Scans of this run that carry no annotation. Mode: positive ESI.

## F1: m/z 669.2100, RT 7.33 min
"m/z (Th)","RelativeIntensity"
"528.2323","4"
"587.3625","3"
"607.3429","5"
"610.2100","4"
"623.1757","8"
"624.3443","4"
"625.2615","14"
"633.0593","9"
"638.2352","3"
"650.1702","9"
"651.0956","100"
"652.0559","16"
"659.8340","3"

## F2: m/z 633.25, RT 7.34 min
"m/z (Th)","RelativeIntensity"
"537.3923","4"
"553.3095","4"
"571.1817","8"
"572.4039","4"
"573.4652","6"
"587.0449","3"
"589.1354","21"
"592.0367","3"
"596.9913","12"
"597.8773","4"
"601.2049","4"
"603.1245","4"
"614.4448","7"
"615.1759","100"
"616.1483","30"
"624.1089","9"

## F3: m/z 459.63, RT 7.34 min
"m/z (Th)","RelativeIntensity"
"312.1060","3"
"370.1037","3"
"378.0797","4"
"379.2657","4"
"381.1966","3"
"395.0745","6"
"396.1272","3"
"397.1730","9"
"398.1873","9"
"399.2356","7"
"400.1279","6"
"405.2163","6"
"413.2415","10"
"414.1298","12"
"415.1922","14"
"416.2421","11"
"423.0167","20"
"424.0630","15"
"425.0932","10"
"427.1808","4"
"431.1465","5"
"432.2277","5"
"441.0598","100"
"442.1411","94"
"443.0663","19"
"450.1181","3"
"451.1379","4"

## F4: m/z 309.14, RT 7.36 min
"m/z (Th)","RelativeIntensity"
"244.0994","4"
"247.1329","10"
"248.1254","5"
"249.0645","5"
"250.1451","5"
"262.1100","7"
"263.0672","11"
"264.0589","5"
"265.0966","100"
"272.0850","3"
"273.0570","5"
"277.1114","3"
"281.0594","3"
"290.2184","26"
"291.1179","75"
"292.0781","12"

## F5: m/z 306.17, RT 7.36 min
"m/z (Th)","RelativeIntensity"
"189.9846","4"
"204.0797","4"
"205.1693","7"
"216.1281","3"
"217.1692","3"
"218.1654","3"
"232.0252","7"
"233.2567","3"
"234.0400","5"
"242.2678","3"
"244.1366","10"
"246.1147","9"
"247.1747","4"
"248.1540","4"
"260.1741","15"
"261.0683","5"
"262.1178","15"
"263.2558","4"
"270.1405","8"
"273.0793","3"
"274.0700","4"
"278.2908","3"
"287.1374","18"
"288.1061","100"
"289.0558","22"
"297.2252","3"

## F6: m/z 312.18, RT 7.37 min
"m/z (Th)","RelativeIntensity"
"232.2690","7"
"234.1796","6"
"248.2091","3"
"250.1690","23"
"252.1661","6"
"266.1396","9"
"267.0476","4"
"268.1161","11"
"276.1284","23"
"277.0461","3"
"280.1851","4"
"284.2357","3"
"294.1272","100"
"295.0186","14"

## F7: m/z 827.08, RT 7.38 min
"m/z (Th)","RelativeIntensity"
"320.1804","4"
"379.0854","4"
"564.8440","4"
"572.4607","4"
"578.3375","3"
"596.5932","8"
"597.7191","5"
"602.4084","4"
"651.8436","4"
"694.5037","4"
"702.1810","4"
"721.1808","4"
"727.1744","6"
"756.2830","4"
"761.4550","4"
"765.0595","5"
"767.3222","5"
"773.9922","4"
"782.4639","7"
"783.3945","25"
"790.3503","9"
"791.1611","12"
"791.9025","9"
"794.2227","5"
"806.0049","10"
"808.2106","39"
"809.1484","100"
"809.8597","6"
"817.6458","4"

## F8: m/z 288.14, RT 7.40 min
"m/z (Th)","RelativeIntensity"
"228.0653","7"
"234.0826","11"
"242.1212","8"
"244.1342","6"
"252.1007","100"
"260.1663","3"
"269.1891","6"
"270.0848","56"
"271.2216","6"

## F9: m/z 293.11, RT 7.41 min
"m/z (Th)","RelativeIntensity"
"146.9935","76"
"191.1584","3"
"219.1348","3"
"229.1747","3"
"230.1138","4"
"231.0697","5"
"232.0831","4"
"233.1103","4"
"246.0953","11"
"247.0506","14"
"248.1361","9"
"249.0398","11"
"256.0152","4"
"257.0724","6"
"261.1736","6"
"265.1516","7"
"274.1111","45"
"275.1517","100"
"276.0907","8"

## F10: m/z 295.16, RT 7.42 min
"m/z (Th)","RelativeIntensity"
"233.0686","4"
"235.2059","5"
"249.0771","8"
"251.0881","7"
"259.1508","6"
"263.0091","4"
"267.1500","5"
"276.2068","12"
"277.0561","100"
"278.0970","7"

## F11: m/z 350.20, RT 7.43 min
"m/z (Th)","RelativeIntensity"
"246.0767","3"
"262.2291","4"
"276.2026","3"
"277.1088","3"
"286.1101","3"
"288.1693","8"
"289.0954","3"
"290.2228","7"
"291.0803","3"
"304.1113","19"
"305.1040","7"
"306.2006","15"
"307.1845","3"
"314.1458","11"
"315.1304","5"
"318.1166","6"
"322.2067","4"
"331.1963","10"
"332.0960","100"
"333.1110","30"
"340.8649","5"

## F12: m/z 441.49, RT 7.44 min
"m/z (Th)","RelativeIntensity"
"379.2200","5"
"380.1424","3"
"381.0648","3"
"382.0908","5"
"395.1203","7"
"396.1069","7"
"397.1811","11"
"398.2318","6"
"405.0961","13"
"406.1852","8"
"409.0959","5"
"423.1110","100"
"424.1051","46"
"425.0817","5"

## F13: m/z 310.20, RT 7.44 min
"m/z (Th)","RelativeIntensity"
"170.1879","5"
"178.1238","6"
"201.9959","3"
"206.1793","4"
"220.0179","21"
"222.0479","3"
"224.1532","7"
"238.1849","9"
"246.0377","4"
"248.0926","22"
"250.1316","12"
"264.0633","20"
"266.0898","46"
"274.0918","7"
"277.9892","6"
"282.0693","25"
"291.1887","3"
"292.1481","100"
"293.0570","12"

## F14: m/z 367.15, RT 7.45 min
"m/z (Th)","RelativeIntensity"
"252.1969","3"
"288.2785","3"
"302.1538","3"
"304.1874","5"
"305.1013","7"
"306.1706","6"
"307.0808","5"
"320.1901","6"
"321.0544","11"
"322.2142","12"
"323.1024","8"
"330.2010","6"
"331.1679","9"
"332.1638","4"
"335.2048","4"
"338.1446","3"
"348.1261","45"
"349.1116","100"
"350.1542","17"
"357.8679","4"

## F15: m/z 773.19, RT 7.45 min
"m/z (Th)","RelativeIntensity"
"385.4477","3"
"395.1494","4"
"507.8871","8"
"519.1486","3"
"539.1746","5"
"549.3574","7"
"558.9668","9"
"565.7975","4"
"592.4750","4"
"610.0348","5"
"633.2439","3"
"645.0394","6"
"657.6710","3"
"673.3140","6"
"674.5880","4"
"675.1485","7"
"685.2371","4"
"687.1580","3"
"693.1238","4"
"710.1290","8"
"711.1501","11"
"717.1381","4"
"727.0573","8"
"728.3318","12"
"729.0631","26"
"733.7530","5"
"734.9930","4"
"736.5764","5"
"737.2535","14"
"738.1948","8"
"741.4042","3"
"745.2827","5"
"754.3432","24"
"755.1768","100"
"756.1978","11"
"764.3629","7"

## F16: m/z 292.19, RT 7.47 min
"m/z (Th)","RelativeIntensity"
"173.1348","3"
"193.1195","6"
"197.2007","4"
"206.1323","4"
"215.1370","9"
"218.0222","4"
"230.1325","8"
"232.0172","8"
"232.9928","5"
"246.1203","16"
"247.2163","9"
"248.1159","15"
"256.1327","6"
"257.0516","9"
"260.0325","4"
"262.1741","4"
"264.1710","5"
"273.1379","5"
"274.0855","100"
"275.0542","15"
"282.7967","3"

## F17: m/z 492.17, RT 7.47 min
"m/z (Th)","RelativeIntensity"
"427.9638","5"
"429.0139","3"
"430.0901","10"
"432.3085","6"
"439.0422","3"
"446.1541","10"
"447.1719","6"
"448.2531","18"
"449.2447","4"
"456.0204","16"
"456.9828","17"
"460.0230","4"
"470.2088","5"
"473.2047","4"
"474.0591","100"
"475.0919","29"

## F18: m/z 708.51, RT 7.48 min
"m/z (Th)","RelativeIntensity"
"528.0093","3"
"530.0494","4"
"541.2840","3"
"545.3192","3"
"546.1595","4"
"564.2990","4"
"579.0383","3"
"584.5217","3"
"589.1046","3"
"604.2245","3"
"610.1049","3"
"621.9843","3"
"628.2181","12"
"637.0250","3"
"640.0993","4"
"644.0341","4"
"646.1788","11"
"647.1420","6"
"661.9099","4"
"662.6327","3"
"664.3796","14"
"665.2922","4"
"666.9417","3"
"672.1841","12"
"673.0724","5"
"678.2402","4"
"681.4424","7"
"686.2092","3"
"690.1374","100"
"691.2578","29"
"699.4368","3"

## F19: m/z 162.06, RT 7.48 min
"m/z (Th)","RelativeIntensity"
"118.8757","39"
"119.9224","100"
"137.8627","5"

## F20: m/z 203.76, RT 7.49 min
"m/z (Th)","RelativeIntensity"
"110.8587","4"
"118.9402","3"
"125.0599","5"
"125.9021","33"
"127.0281","5"
"128.9589","3"
"143.0784","6"
"144.0795","17"
"145.0871","3"
"146.0678","4"
"147.0005","6"
"154.0706","5"
"157.0542","10"
"158.0298","8"
"158.9754","11"
"159.9374","9"
"160.9460","13"
"162.0584","11"
"168.0721","7"
"169.1083","9"
"171.1620","3"
"172.1241","6"
"173.9524","9"
"175.1517","22"
"176.1546","30"
"185.0365","34"
"186.0277","100"
"187.0471","10"
"188.1478","4"
"188.9700","4"
"194.1036","3"
"195.1538","3"

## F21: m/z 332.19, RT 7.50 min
"m/z (Th)","RelativeIntensity"
"188.0016","4"
"242.1785","3"
"246.0480","4"
"258.1637","4"
"260.2379","4"
"268.1128","5"
"270.0455","8"
"272.1815","8"
"286.1404","14"
"287.0858","4"
"288.1500","20"
"289.2151","5"
"296.0564","11"
"297.0392","9"
"300.1604","6"
"302.0291","4"
"304.1361","4"
"314.0642","100"
"315.0828","30"
"322.9533","3"
"323.7020","4"

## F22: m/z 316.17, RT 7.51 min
"m/z (Th)","RelativeIntensity"
"230.1709","4"
"252.1468","4"
"254.1091","8"
"256.0799","7"
"257.1569","4"
"258.0599","3"
"269.7693","4"
"270.2893","10"
"271.1257","5"
"272.0147","14"
"273.2280","4"
"280.1897","8"
"284.0442","3"
"288.0870","6"
"298.1187","100"
"299.0229","21"

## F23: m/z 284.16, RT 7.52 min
"m/z (Th)","RelativeIntensity"
"170.0147","5"
"222.1214","6"
"224.0687","7"
"238.0852","4"
"240.1239","12"
"248.0656","9"
"256.1336","3"
"265.1974","4"
"266.0811","100"
"267.1917","5"

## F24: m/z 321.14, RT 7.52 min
"m/z (Th)","RelativeIntensity"
"205.1426","5"
"231.0886","6"
"247.1132","3"
"249.2173","3"
"257.0060","4"
"259.0546","7"
"260.1531","5"
"261.0428","5"
"275.0757","20"
"276.1455","5"
"277.0962","23"
"285.1171","9"
"286.1021","4"
"289.0036","6"
"293.0859","6"
"302.1848","4"
"303.0832","100"
"304.1124","15"
"312.1812","3"

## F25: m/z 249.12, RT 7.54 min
"m/z (Th)","RelativeIntensity"
"187.9822","4"
"203.0723","24"
"204.0388","3"
"205.0737","15"
"206.9999","5"
"221.1025","3"
"230.1104","8"
"231.1174","100"
"232.0483","4"

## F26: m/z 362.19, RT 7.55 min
"m/z (Th)","RelativeIntensity"
"272.0814","4"
"290.1310","3"
"298.1924","4"
"299.0912","3"
"300.1263","7"
"301.1757","5"
"302.0791","5"
"316.2007","16"
"317.1921","9"
"318.2854","25"
"319.1317","6"
"326.0452","12"
"326.8918","5"
"330.1764","6"
"331.0847","3"
"332.2902","3"
"334.1453","6"
"343.1437","8"
"344.1770","100"
"345.0348","35"

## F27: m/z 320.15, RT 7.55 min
"m/z (Th)","RelativeIntensity"
"190.1203","3"
"216.0556","6"
"231.1243","4"
"234.0544","5"
"246.2252","5"
"248.0438","5"
"256.0025","4"
"258.0491","6"
"260.1436","11"
"261.1272","4"
"274.1213","21"
"275.0948","8"
"276.1735","16"
"277.1554","3"
"284.0537","12"
"285.0673","5"
"288.0794","4"
"292.2231","8"
"301.1576","4"
"302.0399","100"
"303.0350","21"
"311.0479","6"

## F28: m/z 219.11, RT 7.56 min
"m/z (Th)","RelativeIntensity"
"135.0208","10"
"155.1287","3"
"159.0782","9"
"160.2092","4"
"161.0211","4"
"163.1583","7"
"173.1589","10"
"174.1433","4"
"175.0863","11"
"176.1792","7"
"176.9708","32"
"182.9898","5"
"189.1642","14"
"190.0822","4"
"191.0880","20"
"200.0573","8"
"200.9906","100"
"202.0151","25"
"203.0692","5"
"210.1466","5"

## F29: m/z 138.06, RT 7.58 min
"m/z (Th)","RelativeIntensity"
"81.9420","14"
"95.0915","7"
"109.9909","80"
"111.0420","17"
"119.9551","100"
"120.9122","38"

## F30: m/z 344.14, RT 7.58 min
"m/z (Th)","RelativeIntensity"
"150.1050","4"
"230.0781","4"
"254.1108","4"
"256.1812","4"
"272.1423","4"
"280.1028","5"
"281.1751","4"
"282.1301","6"
"284.2352","8"
"297.1324","3"
"298.1813","12"
"299.1299","8"
"300.1843","16"
"301.2415","3"
"308.0483","13"
"309.0037","5"
"312.0360","3"
"316.2514","6"
"325.1450","8"
"326.0643","100"
"327.0438","24"
"335.0788","4"
"344.1439","14"

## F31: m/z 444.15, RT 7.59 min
"m/z (Th)","RelativeIntensity"
"344.1044","3"
"346.2101","5"
"362.8760","3"
"364.2792","10"
"372.2472","5"
"380.0340","5"
"381.0928","5"
"382.1466","4"
"383.1653","6"
"391.0915","4"
"397.2343","8"
"398.1722","13"
"399.1469","11"
"400.1446","13"
"401.0782","5"
"407.1982","5"
"408.0819","16"
"408.9955","13"
"412.1734","4"
"413.0499","5"
"421.8079","4"
"425.2671","45"
"426.2028","100"
"427.0665","27"
"434.7959","5"

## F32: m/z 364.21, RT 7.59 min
"m/z (Th)","RelativeIntensity"
"264.0829","4"
"287.1270","4"
"290.1039","3"
"300.1887","3"
"301.1094","4"
"302.1172","6"
"303.1063","3"
"304.0909","5"
"305.1370","4"
"318.1767","13"
"319.1344","11"
"320.2018","13"
"321.2051","4"
"328.1405","11"
"328.9895","6"
"332.1745","4"
"336.2220","4"
"345.1880","19"
"346.1639","100"
"347.0749","31"

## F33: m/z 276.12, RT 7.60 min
"m/z (Th)","RelativeIntensity"
"144.0535","3"
"145.0849","3"
"174.1380","4"
"190.1337","5"
"202.1337","4"
"203.0721","3"
"204.1124","5"
"212.0442","6"
"215.1196","4"
"216.1084","10"
"217.1124","3"
"218.0771","3"
"219.1121","3"
"220.0754","3"
"230.0174","21"
"231.1207","5"
"231.9645","15"
"233.0375","4"
"234.1410","5"
"240.2045","9"
"244.1688","4"
"246.0358","5"
"248.2228","15"
"257.0812","10"
"258.1180","100"
"259.0735","14"
"261.1522","6"
"266.7299","5"

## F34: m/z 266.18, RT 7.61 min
"m/z (Th)","RelativeIntensity"
"178.0732","100"
"204.1902","3"
"206.0170","6"
"220.1982","13"
"222.1421","8"
"230.2186","4"
"234.1034","4"
"238.0029","5"
"248.1180","54"
"249.0047","5"

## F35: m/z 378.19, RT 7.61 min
"m/z (Th)","RelativeIntensity"
"220.1636","3"
"259.2026","26"
"260.1898","7"
"272.1711","6"
"274.1977","3"
"288.0335","6"
"290.2028","5"
"304.0283","6"
"314.2532","3"
"315.1833","4"
"316.1668","19"
"317.1684","8"
"318.1440","10"
"319.1064","3"
"332.0592","12"
"333.1215","10"
"334.1144","24"
"335.2761","4"
"342.2107","12"
"343.0833","9"
"346.0595","5"
"347.2370","3"
"350.2672","4"
"359.1676","34"
"360.2059","100"
"361.1053","33"
"369.2382","4"

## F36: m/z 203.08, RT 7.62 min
"m/z (Th)","RelativeIntensity"
"157.0099","89"
"159.0675","4"
"160.9561","7"
"175.0446","32"
"184.9982","100"
"186.0499","9"

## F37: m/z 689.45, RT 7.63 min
"m/z (Th)","RelativeIntensity"
"541.2673","4"
"543.5530","5"
"591.2344","5"
"610.1368","5"
"615.0034","5"
"627.2390","5"
"629.1788","4"
"630.2047","3"
"635.1195","7"
"643.0349","9"
"644.1071","3"
"645.1381","12"
"645.7632","5"
"646.2739","4"
"652.9268","17"
"653.6971","6"
"656.8214","7"
"671.0807","100"
"672.1237","40"
"679.8139","10"

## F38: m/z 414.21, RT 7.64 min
"m/z (Th)","RelativeIntensity"
"350.0295","4"
"352.1298","6"
"354.0581","4"
"360.3768","3"
"368.1021","12"
"369.2569","4"
"370.1815","14"
"371.2539","5"
"378.1711","16"
"379.0619","7"
"382.1426","6"
"386.1346","4"
"396.0512","100"
"397.0662","32"
"404.8622","6"

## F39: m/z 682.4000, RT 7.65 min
"m/z (Th)","RelativeIntensity"
"360.2384","5"
"453.1470","3"
"481.4277","6"
"548.0620","3"
"592.1575","5"
"593.7887","6"
"600.6932","5"
"601.7549","8"
"610.3347","4"
"618.3222","4"
"619.5608","5"
"620.2640","7"
"621.2493","4"
"628.2526","7"
"628.8292","7"
"630.9362","6"
"632.1647","6"
"636.2587","10"
"637.0537","8"
"638.3649","23"
"639.2936","6"
"644.1149","3"
"646.0891","28"
"647.1434","12"
"659.1855","4"
"659.8843","5"
"664.0727","100"
"665.1604","25"
"666.1655","4"
"672.8822","6"

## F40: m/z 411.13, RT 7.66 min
"m/z (Th)","RelativeIntensity"
"176.1597","5"
"331.2172","3"
"347.2385","3"
"348.1394","3"
"349.1404","7"
"350.1324","4"
"357.0097","4"
"365.2016","12"
"366.1584","8"
"367.1193","12"
"368.1902","3"
"374.2532","5"
"375.0808","10"
"379.0513","5"
"392.2560","22"
"393.1102","100"
"394.1263","13"

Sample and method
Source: Ircinia campana
MS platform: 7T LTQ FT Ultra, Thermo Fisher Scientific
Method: reverse phase LC, positive ESI, FT-ICR
Material: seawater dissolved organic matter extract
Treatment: inhalant reef water
Setting: near-shore hard bottom reef
Study: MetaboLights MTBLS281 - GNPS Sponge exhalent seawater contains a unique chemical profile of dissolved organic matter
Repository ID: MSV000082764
